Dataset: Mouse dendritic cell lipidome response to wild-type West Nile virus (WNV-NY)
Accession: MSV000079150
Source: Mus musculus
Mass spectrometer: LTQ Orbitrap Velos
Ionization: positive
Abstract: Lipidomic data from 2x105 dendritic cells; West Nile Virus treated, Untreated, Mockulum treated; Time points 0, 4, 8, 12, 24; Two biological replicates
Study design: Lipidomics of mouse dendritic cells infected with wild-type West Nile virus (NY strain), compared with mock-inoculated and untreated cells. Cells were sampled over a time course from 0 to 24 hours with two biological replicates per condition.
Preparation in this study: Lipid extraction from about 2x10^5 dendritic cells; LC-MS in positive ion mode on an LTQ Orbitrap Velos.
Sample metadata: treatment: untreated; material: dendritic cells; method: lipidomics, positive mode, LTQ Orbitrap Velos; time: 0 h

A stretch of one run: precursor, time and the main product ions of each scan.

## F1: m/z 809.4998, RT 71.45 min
|mass/charge|I(rel)|
|:-:|:-:|
|435.4044|999|
|417.4176|492|
|339.9587|174|
|792.6135|164|
|791.9553|140|
|790.8733|71|
|436.0880|49|
|750.6143|36|
|367.3917|28|
|521.6877|26|
|395.3817|25|
|480.5122|24|
|549.6521|22|
|413.1888|22|
|494.5547|22|
|423.3976|20|
|319.3861|20|
|773.8584|20|
|749.4950|19|
|433.5072|19|
|184.1512|18|
|195.1465|17|

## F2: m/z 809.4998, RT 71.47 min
|mass/charge|I(rel)|
|:-:|:-:|
|435.4677|999|
|417.4761|506|
|339.9186|176|
|792.7126|172|
|791.9169|113|
|790.8607|50|
|538.7269|28|
|479.6833|21|
|367.4081|21|
|291.3000|21|
|480.6592|20|
|321.3189|17|
|537.4987|17|
|423.5183|17|
|535.6174|16|
|361.4437|15|
|549.5325|14|
|223.2601|14|
|438.4157|14|
|354.3807|13|
|536.6891|13|
|774.0306|13|

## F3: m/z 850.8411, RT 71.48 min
|mass/charge|I(rel)|
|:-:|:-:|
|577.5238|999|
|184.0756|735|
|551.5095|619|
|451.4573|535|
|109.1024|515|
|95.0867|507|
|479.4886|489|
|97.1023|487|
|423.4224|384|
|111.1181|372|
|123.1183|341|
|121.1026|270|
|507.5198|258|
|437.4399|255|
|135.1182|244|
|409.4090|193|
|465.4779|183|
|149.1341|182|
|125.1341|171|
|137.1342|171|
|367.3600|159|
|353.3439|154|

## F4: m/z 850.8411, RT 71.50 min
|mass/charge|I(rel)|
|:-:|:-:|
|451.4214|999|
|437.4009|962|
|833.8127|917|
|465.4541|907|
|423.4041|771|
|479.4775|659|
|493.4762|564|
|577.5430|514|
|409.3792|496|
|507.5914|492|
|521.5942|450|
|395.3447|332|
|381.3306|323|
|549.6323|318|
|551.5314|295|
|535.5254|235|
|367.3115|231|
|815.6195|218|
|832.9763|211|
|353.4064|143|
|563.4872|130|
|339.3998|104|

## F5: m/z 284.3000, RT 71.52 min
|mass/charge|I(rel)|
|:-:|:-:|
|267.2249|999|
|266.2449|524|
|249.2162|510|
|248.2029|280|
|247.2616|88|
|256.2158|70|
|158.1353|69|
|167.1457|32|
|164.1823|31|
|171.1978|30|
|172.1788|27|
|129.0469|26|
|128.1237|25|
|214.2558|24|
|138.1468|23|
|151.1411|22|
|139.1182|22|
|213.1883|21|
|97.0622|21|
|199.2401|20|
|178.1084|20|
|143.0987|19|

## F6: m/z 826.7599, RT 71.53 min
|mass/charge|I(rel)|
|:-:|:-:|
|184.0753|999|
|507.5198|179|
|143.1082|101|
|123.1180|96|
|479.4827|93|
|346.1937|85|
|807.6450|85|
|97.1027|80|
|115.0767|80|
|491.8331|79|
|527.9573|75|
|568.9053|71|
|682.5434|69|
|628.2452|67|
|148.0495|64|
|507.7221|63|
|306.9765|62|
|386.2026|62|
|123.1595|62|
|109.1042|61|
|353.3890|57|
|223.2413|55|

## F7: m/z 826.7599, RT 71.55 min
|mass/charge|I(rel)|
|:-:|:-:|
|809.7000|999|
|808.8439|640|
|507.4752|536|
|791.7952|345|
|451.3523|295|
|807.8745|293|
|575.3539|290|
|479.4466|283|
|749.8110|245|
|553.5037|230|
|357.2285|176|
|768.8673|175|
|552.5621|157|
|637.6904|149|
|521.6682|145|
|679.5215|128|
|551.6952|125|
|437.3825|112|
|693.6211|111|
|423.4838|108|
|763.7174|103|
|413.4236|99|

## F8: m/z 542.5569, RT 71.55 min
|mass/charge|I(rel)|
|:-:|:-:|
|271.0507|999|
|243.0170|690|
|524.5288|573|
|490.9830|524|
|481.5588|452|
|136.1119|451|
|523.7645|451|
|128.1578|445|
|446.8413|431|
|299.3204|384|
|135.0773|381|
|93.9492|373|

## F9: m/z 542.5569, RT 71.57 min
|mass/charge|I(rel)|
|:-:|:-:|
|525.4007|999|
|524.4564|518|
|507.4364|404|
|495.4184|140|
|486.7175|116|
|506.6966|111|
|465.3104|100|
|479.5702|83|
|514.6838|71|
|482.4951|69|
|470.3786|67|
|434.4876|66|
|526.1271|65|
|526.8212|50|
|313.0738|47|
|497.5302|45|
|483.3026|44|
|510.4890|39|
|229.0253|36|
|478.7241|36|
|477.3046|34|
|361.2683|32|

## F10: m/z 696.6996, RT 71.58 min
|mass/charge|I(rel)|
|:-:|:-:|
|678.7314|999|
|507.5690|243|
|679.6061|230|
|255.3033|153|
|311.2954|151|
|465.4967|112|
|493.4933|103|
|423.5027|101|
|227.1651|96|
|440.4791|89|
|283.3409|78|
|677.8037|54|
|535.7391|37|
|565.3839|30|
|241.2473|30|
|297.2411|30|
|309.3126|29|
|581.7941|28|
|521.6082|28|
|662.6636|27|
|633.5742|25|
|660.7361|25|

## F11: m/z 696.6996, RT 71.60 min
|mass/charge|I(rel)|
|:-:|:-:|
|678.6721|999|
|679.6155|446|
|479.5429|358|
|507.6060|271|
|451.4676|188|
|311.2948|159|
|423.3906|119|
|255.2222|107|
|227.1980|101|
|465.5327|88|
|521.6140|88|
|283.3440|73|
|535.6619|65|
|241.1848|62|
|412.4324|38|
|367.4004|34|
|297.3452|31|
|570.6594|29|
|440.4689|27|
|538.5436|24|
|680.4528|23|
|513.5693|23|

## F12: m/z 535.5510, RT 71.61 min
|mass/charge|I(rel)|
|:-:|:-:|
|535.5519|999|
|481.5034|413|
|95.0867|142|
|97.1023|130|
|109.1024|116|
|111.1182|84|
|482.5067|83|
|123.1182|79|
|139.1133|45|
|137.1339|43|
|153.1291|42|
|299.0653|41|
|125.1339|41|
|149.1340|40|
|135.1184|40|
|125.0975|35|
|167.1450|33|
|121.1026|31|
|461.4767|30|
|181.1605|30|
|163.1501|29|
|177.1658|26|

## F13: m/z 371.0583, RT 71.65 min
|mass/charge|I(rel)|
|:-:|:-:|
|329.0273|999|
|194.9946|205|
|353.0620|175|
|294.9531|112|
|355.1439|100|
|310.9893|75|
|259.1520|40|
|329.7297|39|
|268.9522|36|
|299.2699|23|
|203.1003|19|
|237.1291|19|
|161.0673|15|
|313.0815|15|
|252.9860|12|
|287.0788|12|

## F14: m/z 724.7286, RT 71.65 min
|mass/charge|I(rel)|
|:-:|:-:|
|325.3134|999|
|440.4143|590|
|156.1396|147|
|353.3443|45|
|706.7246|42|
|674.7559|24|
|141.1762|22|
|279.8555|21|
|92.8969|21|
|210.1567|20|
|433.0807|20|
|188.7924|18|

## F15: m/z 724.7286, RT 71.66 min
|mass/charge|I(rel)|
|:-:|:-:|
|440.4705|999|
|479.5262|939|
|451.4799|860|
|325.3343|808|
|706.7501|681|
|283.2589|568|
|707.6893|530|
|311.3060|473|
|507.5976|368|
|423.4715|331|
|339.3123|256|
|465.5335|240|
|297.3123|204|
|493.5588|187|
|437.4594|170|
|255.2621|164|
|395.4602|137|
|353.4288|120|
|269.3031|118|
|409.5027|99|
|367.3972|85|
|364.3442|84|

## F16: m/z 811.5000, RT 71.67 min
|mass/charge|I(rel)|
|:-:|:-:|
|184.0751|999|
|95.0866|374|
|340.0074|313|
|109.1023|307|
|97.1023|303|
|342.0048|235|
|123.1177|228|
|341.0107|212|
|111.1181|139|
|96.0899|134|
|137.1340|115|
|400.1353|49|
|105.1324|47|
|638.5161|45|
|438.7734|45|
|696.2884|44|
|209.9455|41|
|92.9761|39|

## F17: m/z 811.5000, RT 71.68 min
|mass/charge|I(rel)|
|:-:|:-:|
|435.4415|999|
|437.4422|905|
|436.4173|530|
|417.4313|455|
|419.4377|416|
|794.5464|415|
|793.7726|373|
|418.4145|324|
|792.9618|245|
|342.0769|197|
|340.0686|152|
|551.5449|114|
|537.5596|112|
|183.9215|110|
|341.0619|80|
|538.5908|69|
|751.5803|65|
|752.6948|44|
|552.6630|42|
|764.5592|39|
|733.6012|31|
|565.6611|29|

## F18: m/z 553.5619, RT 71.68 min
|mass/charge|I(rel)|
|:-:|:-:|
|391.3573|999|
|97.1021|617|
|483.8477|551|
|471.7582|512|
|230.9758|452|
|146.1342|443|
|436.8722|428|
|145.8872|420|
|193.2329|418|
|139.9347|368|

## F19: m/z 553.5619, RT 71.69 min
|mass/charge|I(rel)|
|:-:|:-:|
|535.5828|999|
|481.5092|592|
|536.6086|160|
|282.3265|37|
|463.5009|34|
|497.3093|34|
|427.3784|31|
|495.4747|30|
|297.2927|29|
|283.2840|22|
|409.4745|21|
|310.3449|21|
|268.3111|20|
|161.0485|16|
|525.6532|15|
|219.2138|14|
|509.7151|14|
|501.5731|13|
|441.4268|13|
|524.5128|12|
|295.3380|12|
|340.3560|12|

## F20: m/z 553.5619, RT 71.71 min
|mass/charge|I(rel)|
|:-:|:-:|
|535.5458|999|
|481.4843|557|
|536.7220|140|
|463.5019|62|
|493.4348|50|
|427.4950|30|
|495.4948|29|
|310.2640|29|
|409.2625|29|
|301.3275|26|
|269.3231|24|
|296.3130|23|
|313.3289|22|
|281.2258|22|
|496.6913|19|
|479.7228|18|
|482.5802|18|
|478.2918|17|
|517.3922|17|
|282.3367|16|
|417.3682|14|
|353.3665|14|

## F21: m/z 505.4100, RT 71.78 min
|mass/charge|I(rel)|
|:-:|:-:|
|97.1023|999|
|95.0864|843|
|111.1183|717|
|123.1181|685|
|135.1185|587|
|109.1026|574|
|191.1814|561|
|108.0455|476|
|149.1349|476|
|209.1919|470|
|121.1028|423|
|139.1132|296|
|125.1346|249|
|125.0968|219|
|412.8693|188|
|387.3412|180|
|96.1092|157|

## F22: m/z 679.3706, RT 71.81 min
|mass/charge|I(rel)|
|:-:|:-:|
|661.6053|999|
|213.1095|963|
|662.6000|779|
|660.7664|455|
|643.5681|344|
|607.6361|335|
|418.4519|302|
|606.6230|289|
|422.0620|216|
|547.5234|216|
|535.6248|214|
|437.5313|212|
|436.4920|194|
|214.2316|181|
|217.0817|180|
|619.4144|179|
|621.3389|174|
|623.6648|166|
|285.0874|166|
|605.7292|164|
|423.4857|161|
|409.4167|150|

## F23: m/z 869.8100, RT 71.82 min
|mass/charge|I(rel)|
|:-:|:-:|
|184.0748|999|
|186.2387|164|
|704.3417|162|
|245.9846|157|
|839.2565|156|
|791.7660|153|
|465.9624|145|
|315.1664|143|
|461.0963|140|
|365.8630|139|
|636.1279|127|
|341.6907|125|
|152.8667|121|
|265.7677|118|
|269.8879|115|

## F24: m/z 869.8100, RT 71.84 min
|mass/charge|I(rel)|
|:-:|:-:|
|851.9011|999|
|806.7662|396|
|479.4805|393|
|792.6488|391|
|452.5485|376|
|451.4844|363|
|852.9281|362|
|455.4395|357|
|694.7550|312|
|427.3855|282|
|722.6870|234|
|456.4449|226|
|764.8561|219|
|508.5465|200|
|483.4682|173|
|834.9178|172|
|750.7727|172|
|423.4412|171|
|442.3241|171|
|507.5798|160|
|833.9286|154|
|428.3517|151|

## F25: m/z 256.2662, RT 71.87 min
|mass/charge|I(rel)|
|:-:|:-:|
|238.2150|999|
|214.1995|396|
|239.2238|332|
|197.9210|210|
|200.1859|205|
|181.1252|168|
|196.2052|151|
|144.1399|149|
|180.0270|142|
|195.0767|127|
|127.1569|96|
|102.1108|95|
|184.1736|88|
|202.2540|66|
|207.2621|60|
|141.1362|56|
|221.1940|54|
|135.1016|50|
|159.1265|45|
|171.9548|43|
|158.1124|35|
|183.2083|29|

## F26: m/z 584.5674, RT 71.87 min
|mass/charge|I(rel)|
|:-:|:-:|
|566.5738|999|
|115.0770|794|
|219.1748|761|
|533.8014|399|
|487.5720|397|
|341.7893|394|
|287.7376|374|
|149.1355|353|
|146.1909|348|
|179.1923|328|
|128.9715|328|
|260.3161|313|

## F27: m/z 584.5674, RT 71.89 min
|mass/charge|I(rel)|
|:-:|:-:|
|507.5959|999|
|567.5787|230|
|479.5387|219|
|566.5168|199|
|143.0860|46|
|451.5405|46|
|220.1226|39|
|528.2692|38|
|219.1913|36|
|548.6417|31|
|283.2429|25|
|423.4719|24|
|521.6586|21|
|524.6258|21|
|525.5301|17|
|531.6976|14|
|552.6571|14|
|542.5205|13|
|549.4612|13|
|465.5381|13|
|395.3318|13|
|171.1070|12|

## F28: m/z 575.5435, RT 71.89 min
|mass/charge|I(rel)|
|:-:|:-:|
|575.5361|999|
|309.3302|311|
|95.0867|170|
|109.1025|149|
|123.1180|106|
|97.1025|94|
|111.1181|75|
|121.1024|64|
|135.1182|58|
|149.1339|57|
|294.2816|53|
|137.1335|41|
|282.2809|36|
|525.5527|29|
|107.0872|26|
|161.1333|22|
|151.1508|19|
|125.0968|19|
|119.0868|18|
|188.7735|17|
|152.8471|16|
|102.0183|16|

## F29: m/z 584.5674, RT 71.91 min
|mass/charge|I(rel)|
|:-:|:-:|
|507.5090|999|
|479.4725|253|
|566.5287|227|
|567.4435|226|
|220.1511|81|
|493.5964|77|
|521.5261|50|
|528.4337|50|
|451.6673|45|
|219.1893|31|
|539.5370|25|
|535.3215|25|
|524.6303|24|
|548.5738|24|
|508.5012|23|
|543.4133|22|
|433.1629|21|
|526.3863|16|
|527.3378|16|
|441.4883|15|
|458.3641|14|
|549.5949|14|

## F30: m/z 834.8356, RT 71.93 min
|mass/charge|I(rel)|
|:-:|:-:|
|817.8258|999|
|452.4337|881|
|451.4581|720|
|834.8236|598|
|424.5150|497|
|816.8174|448|
|438.4290|427|
|466.5618|415|
|423.4284|363|
|776.7412|307|
|437.4164|282|
|563.6282|276|
|799.7848|264|
|535.5811|186|
|507.5777|131|
|410.4725|130|
|396.3850|128|
|798.9053|124|
|383.4425|123|
|409.3693|119|
|353.3579|117|
|479.5311|114|
